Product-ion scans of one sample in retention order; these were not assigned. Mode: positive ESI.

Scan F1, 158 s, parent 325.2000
[289.179,1000]
[81.070,997]
[325.202,949]
[133.101,938]
[83.049,815]
[109.065,669]
[211.094,669]
[67.055,666]
[123.080,656]
[107.085,649]

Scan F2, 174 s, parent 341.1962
[341.195,1000]
[70.065,804]
[84.081,652]
[202.084,615]
[287.163,523]
[81.070,502]
[279.159,478]
[305.174,464]
[107.086,434]
[116.071,419]

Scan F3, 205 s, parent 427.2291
[427.229,1000]
[293.210,147]
[84.081,138]
[81.070,129]
[95.085,119]
[275.200,116]
[291.195,105]
[253.140,100]
[70.065,96]
[197.078,94]

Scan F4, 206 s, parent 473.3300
[229.075,1000]
[95.086,782]
[84.081,762]
[107.085,757]
[119.085,753]
[81.070,750]
[173.132,662]
[121.101,632]
[145.101,631]
[93.070,625]

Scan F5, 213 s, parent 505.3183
[371.258,1000]
[173.133,926]
[95.086,804]
[161.132,731]
[145.101,702]
[133.101,661]
[159.117,654]
[189.127,634]
[191.143,631]
[147.117,597]

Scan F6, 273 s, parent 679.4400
[679.442,1000]
[140.068,236]
[95.085,155]
[81.070,141]
[277.215,132]
[67.055,117]
[133.101,108]
[367.209,105]
[126.022,96]
[151.112,89]

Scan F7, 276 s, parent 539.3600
[81.070,1000]
[95.086,796]
[121.101,736]
[135.117,687]
[107.086,653]
[277.216,651]
[163.112,629]
[93.070,573]
[67.055,565]
[109.101,510]

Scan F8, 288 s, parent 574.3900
[81.070,1000]
[95.085,965]
[277.216,871]
[93.070,692]
[121.101,663]
[67.055,657]
[99.080,652]
[107.086,634]
[109.101,571]
[133.101,546]

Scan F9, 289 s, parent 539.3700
[95.086,1000]
[81.070,938]
[119.086,842]
[121.101,821]
[109.101,782]
[99.081,747]
[107.086,745]
[67.055,703]
[93.070,694]
[277.216,692]

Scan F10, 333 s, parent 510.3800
[95.086,1000]
[81.070,931]
[89.060,848]
[93.070,815]
[101.060,759]
[67.055,691]
[71.086,683]
[121.101,677]
[69.070,663]
[107.086,604]

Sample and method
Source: Mus musculus
Mass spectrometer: Q Exactive
Preparation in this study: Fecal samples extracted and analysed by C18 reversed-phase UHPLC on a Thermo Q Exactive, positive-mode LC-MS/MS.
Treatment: sleep disruption
Time: before sleep disruption
Method: C18 RP UHPLC, Q Exactive, positive mode
Latitude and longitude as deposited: 42.06 N, 87.67 W
Strain: C57BL/6N
Material: feces
Medium: regular chow diet
Project: ONR MouseStudy
